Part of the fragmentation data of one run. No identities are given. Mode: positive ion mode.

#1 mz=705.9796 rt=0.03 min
50-100%: [644.0122,705.9819]
15-50%: [602.0284,645.0157]
4-15%: [562.0145,582.0174,603.0208,646.0253,665.9602,685.9792]

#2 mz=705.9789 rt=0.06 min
50-100%: [644.0117]
15-50%: [602.0244,645.0099,705.9795]
4-15%: [135.0063,603.0145]

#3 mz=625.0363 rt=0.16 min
50-100%: [622.0288]
15-50%: [623.0322]
4-15%: [477.9893,540.0062]
0-4%: [393.9710,475.9942,558.0162]

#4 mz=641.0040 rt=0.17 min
50-100%: [602.0255,622.0255]

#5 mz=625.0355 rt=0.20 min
50-100%: [622.0286]
15-50%: [623.0314]
4-15%: [540.0052]
0-4%: [393.9700,455.9872,475.9950,477.9898,558.0162]

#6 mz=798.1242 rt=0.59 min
50-100%: [160.0759]
15-50%: [177.1017]
4-15%: [161.0788,622.0287]

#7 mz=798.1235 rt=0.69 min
50-100%: [160.0758]
15-50%: [177.1025]
4-15%: [161.0788,622.0293]
0-4%: [178.1049,623.0312]

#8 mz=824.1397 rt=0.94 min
50-100%: [186.0917,203.1174]
15-50%: [174.0917,203.0541]
4-15%: [160.0756,187.0945,204.1217,622.0237,644.0109]
0-4%: [175.0939,204.0533,437.1655,645.0140]

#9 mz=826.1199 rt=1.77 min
50-100%: [622.0292]
15-50%: [188.0693]
4-15%: [203.0528,205.0973,623.0345,644.0037]
0-4%: [189.0753,204.0561,624.0302]

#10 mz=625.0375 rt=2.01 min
50-100%: [622.0286]
15-50%: [623.0312]
4-15%: [477.9894,540.0066]
0-4%: [393.9714,455.9872,475.9937,558.0168]

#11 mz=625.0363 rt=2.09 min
50-100%: [622.0294]
15-50%: [623.0319]
4-15%: [477.9900,540.0067]
0-4%: [393.9720,455.9876,475.9945,558.0173]

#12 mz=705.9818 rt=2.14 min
50-100%: [644.0091]
15-50%: [602.0215,645.0075,705.9789]
4-15%: [582.0179,685.9673]

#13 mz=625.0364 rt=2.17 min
50-100%: [622.0287]
15-50%: [623.0323]
4-15%: [477.9898,540.0060]
0-4%: [393.9714,455.9875,475.9937,558.0170]

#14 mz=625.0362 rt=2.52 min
50-100%: [622.0288]
15-50%: [623.0320]
4-15%: [477.9894,540.0063]
0-4%: [393.9705,455.9888,475.9937,558.0172]

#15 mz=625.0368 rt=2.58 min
50-100%: [622.0288]
15-50%: [623.0323]
4-15%: [477.9896,540.0056]
0-4%: [393.9706,455.9877,475.9944,558.0165]

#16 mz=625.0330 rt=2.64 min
50-100%: [622.0288]
15-50%: [623.0309]
4-15%: [477.9901,540.0056]
0-4%: [393.9703,475.9939,558.0165]

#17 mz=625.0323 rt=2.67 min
50-100%: [622.0287]
15-50%: [623.0315]
4-15%: [477.9893,540.0065]
0-4%: [393.9712,455.9871,475.9936,558.0163]

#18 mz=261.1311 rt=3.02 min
50-100%: [261.1302]
15-50%: [132.0792]
4-15%: [84.0843,84.9639,86.0973,91.0533,118.0672,120.0821,131.0041,144.0807,146.0598,147.0623,170.0583,188.0725]

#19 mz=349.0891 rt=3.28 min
50-100%: [349.0895]
4-15%: [86.0967,97.0290,110.0638,129.1031,170.0632,185.0447,187.0387,187.0633,253.1415,256.1261,329.1114]

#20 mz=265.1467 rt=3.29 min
50-100%: [145.0287,177.0550]
15-50%: [117.0338]
4-15%: [119.0857,120.0828,123.0436,146.0329,149.0592,175.0774,178.0600]
0-4%: [72.0815,98.9740,105.0711,107.0872,118.0390,123.0825,129.1410,134.0394,135.0434,135.0815,145.1019,147.0784,156.0960,160.0873,163.0431,175.1169,222.1134]

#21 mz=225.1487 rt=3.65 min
50-100%: [181.0764]
15-50%: [154.0655,199.0858]
4-15%: [155.0681,182.0793,200.0909]
0-4%: [128.0517,179.0484,209.0684]

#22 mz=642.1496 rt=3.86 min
50-100%: [273.0775]
15-50%: [153.0194]
4-15%: [110.0691,274.0765,319.0492,371.0203,582.0321,602.0219]

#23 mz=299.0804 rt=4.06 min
50-100%: [273.0381]
15-50%: [126.9692,137.0268,155.0046,165.0182,171.0010,174.0105,187.0313,229.0509]
4-15%: [153.0189,183.0108,189.0098,201.0509,245.0378]

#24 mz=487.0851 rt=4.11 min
50-100%: [325.0349,487.0868]
15-50%: [185.0421,309.0370,324.0252]
4-15%: [86.0958,120.0804,287.0547,310.0411,326.0329,377.0143,395.0316]

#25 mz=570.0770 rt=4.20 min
50-100%: [303.0504,324.0237,325.0317,529.0951]
15-50%: [227.0530,271.0425,340.9969,359.0118,377.0201,395.0261,487.0845,503.0476]
4-15%: [109.0291,136.0747,159.0294,185.0418,217.1357,235.1453,270.1208,304.0543,323.0149,326.0414,378.0251,504.0498,521.0546,527.0508,530.1006,555.0794]

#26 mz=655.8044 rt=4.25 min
50-100%: [535.7615,536.2645,592.3856,652.4033]
15-50%: [412.3179,430.3316,457.2045,457.7095,472.3455,526.7563,527.2583,536.7623,565.7718,593.3876,594.3924,616.7861,617.2885,646.7996,647.2978,653.4061]
4-15%: [273.2216,349.0709,537.2711,556.7619,566.2745,617.7860,627.7791,647.7939]

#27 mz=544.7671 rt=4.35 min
50-100%: [457.7075,535.7603,536.2647]
15-50%: [457.2047,536.7650]
4-15%: [107.0869,121.0659,147.1156,161.1333,162.1375,430.3302,458.2031,505.7252,526.7520,527.7569,537.2642,544.7663]
0-4%: [86.0966,93.0704,145.0504,159.1162,255.0631,255.2093,435.2821,512.2402,535.6736]

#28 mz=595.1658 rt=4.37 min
50-100%: [301.0707]
15-50%: [302.0750,576.3878]
4-15%: [255.2111,577.3959]
0-4%: [286.0469,287.0535,435.2732]

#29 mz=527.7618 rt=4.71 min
50-100%: [527.7654]
4-15%: [178.0903,456.2036,457.2065]

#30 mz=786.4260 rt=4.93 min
50-100%: [468.2072,786.4268]
15-50%: [84.0802,466.1897]
4-15%: [144.1017,149.1364,159.1150,187.1501,189.1638,306.1580,450.1989,451.1975,469.2130,611.0280]

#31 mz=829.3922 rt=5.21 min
50-100%: [250.1557]
15-50%: [251.1584,829.3927]
4-15%: [120.0807,146.0609,293.1304,310.1906,338.1858,356.1969,474.2036,723.3534]
0-4%: [137.0729,222.1619,282.1108,309.1265,311.2000,312.2079,339.1918,357.2030,475.2073,724.3509,811.3777]

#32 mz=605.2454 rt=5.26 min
50-100%: [261.0291,279.0387]
15-50%: [85.0291,201.0096,219.0173,321.0495,389.0409,489.2520]
4-15%: [71.0500,109.1008,129.0542,147.0656,149.1322,158.9962,159.1170,203.1799,215.1777,237.0286,262.0305,271.2404,280.0417,303.0380,335.0625,347.0297,363.0635,390.0399,467.0721,490.2563]

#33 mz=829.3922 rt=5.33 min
50-100%: [250.1554,829.3923]
15-50%: [251.1566]
4-15%: [120.0807,146.0606,222.1641,293.1304,310.1906,312.2058,338.1876,356.1962,357.1969,429.1792,446.2093,474.1990,475.2084,723.3478,724.3509,811.3756]
0-4%: [137.0697,236.1073,265.1328,282.1096,309.1283,339.1956,725.3553,812.3913]

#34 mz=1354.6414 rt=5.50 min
50-100%: [416.1735]
15-50%: [228.1028,398.1633,417.1767]
4-15%: [111.0436,178.0581,183.0862,202.0912,270.1144,271.1172,271.2469,352.1629,354.1404,380.1433,399.1635,418.1714,544.2222,562.2388,563.2288,578.2169,724.2895,866.4648,1012.5280]

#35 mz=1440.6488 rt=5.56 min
50-100%: [416.1736]
15-50%: [228.1048,398.1625,417.1794]
4-15%: [202.0879,270.1159,354.1385,380.1523,418.1774,562.2299,563.2363,866.4731,1012.5334]
0-4%: [111.0447,135.0027,166.1236,259.1347,329.1436,352.1544,381.1386,399.1671,419.1748,459.1950,526.2142,544.2203,578.2212,724.2888,1013.5220]

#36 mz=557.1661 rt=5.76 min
50-100%: [177.0552]
15-50%: [145.0272]
4-15%: [127.0388,169.0521,178.0575,364.9507]

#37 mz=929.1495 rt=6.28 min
50-100%: [308.1259]
15-50%: [309.1292]
4-15%: [310.1256,596.8673,644.0128]
0-4%: [135.0031]

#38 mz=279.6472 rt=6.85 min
50-100%: [125.0002,184.0743]
15-50%: [86.0967,104.1080,112.9900,118.9201,136.9311,162.9472,166.0645,180.9576,181.0256,240.0999]
4-15%: [95.0863,98.9836,107.0864,110.9781,121.1009,125.9997,128.9877,133.0637,154.9415,172.9527,185.0740,192.9629,198.9697,210.9678,240.0298,258.0439]

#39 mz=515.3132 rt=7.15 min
50-100%: [459.2480]
15-50%: [104.1072,146.9819,313.2745,460.2513]
4-15%: [86.0966,478.3339]
0-4%: [105.1095,162.9496,184.0727,314.2771,415.2208]

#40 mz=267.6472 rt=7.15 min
50-100%: [104.1065,112.9903,162.9467,180.9576,184.0733]
15-50%: [105.1092,118.9198,124.9998,136.9306,154.9416,166.0618,192.9565]
4-15%: [86.0953,98.9864,131.0002,135.9227,148.0338,172.9510,185.0744,198.9649,210.9681,226.0126]

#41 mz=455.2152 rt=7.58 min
50-100%: [437.2033]
15-50%: [124.9378,438.2081,455.2161]
4-15%: [132.9887,142.9495,195.0038,198.9744,203.1809]

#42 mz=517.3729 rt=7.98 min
50-100%: [517.3716]
4-15%: [280.4777]
0-4%: [184.0661]

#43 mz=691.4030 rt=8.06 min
50-100%: [691.4030]
15-50%: [184.0751,519.2956]
4-15%: [413.1828,414.1893,529.3554,622.0371]

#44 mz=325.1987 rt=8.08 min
50-100%: [186.2207,325.1979]
15-50%: [187.2251]

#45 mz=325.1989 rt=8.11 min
50-100%: [186.2231]
15-50%: [184.2075,325.1970]

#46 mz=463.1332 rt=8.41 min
50-100%: [207.0325,223.0632,225.0435,281.0520,299.0620]
15-50%: [224.0652,226.0430,282.0523,300.0620,355.0694]
4-15%: [149.0430,167.0555,208.0318,227.0397,266.9995,267.9944,283.0315,283.0514,285.0052,286.0171,298.0832,301.0598,341.3025]
0-4%: [209.0145,269.9818,356.0702,359.0305,443.2651]

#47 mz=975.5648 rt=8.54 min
50-100%: [975.5660]
15-50%: [353.2668,644.0082]
4-15%: [306.2748,354.2688,519.2639,575.5035]
0-4%: [307.2929,645.0129,681.3506,697.3412]

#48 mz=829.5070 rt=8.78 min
50-100%: [829.5078]
15-50%: [184.0741]
4-15%: [146.9805,226.9530,519.2952,789.4158]
0-4%: [710.5147,769.5797]

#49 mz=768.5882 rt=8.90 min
50-100%: [184.0732]
4-15%: [146.9816,563.5402,709.5115,768.5875]
0-4%: [185.0724,707.4823,710.5127,711.5273,766.5519]

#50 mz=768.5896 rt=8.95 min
50-100%: [184.0732]
15-50%: [709.5155]
4-15%: [146.9818,195.0019,493.2368,710.5165,768.5909]
0-4%: [132.9872,335.2564,395.2776,563.5343,707.5080,711.5262]

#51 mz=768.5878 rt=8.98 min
50-100%: [184.0737]
15-50%: [709.5130,768.5934]
4-15%: [146.9812,185.0783,395.2742,563.5363,710.5196]
0-4%: [437.1945,707.5045,765.4448]

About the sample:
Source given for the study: food metagenome
Acquired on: maXis
Preparation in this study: Ethanol extraction; C18 reversed-phase UPLC with Bruker maXis Impact QTOF mass spectrometry.
Sample: material: food; method: C18 RP-UPLC, Bruker maXis Impact QTOF; extract: ethanol
Title: ONR - Human Diet - QTOF
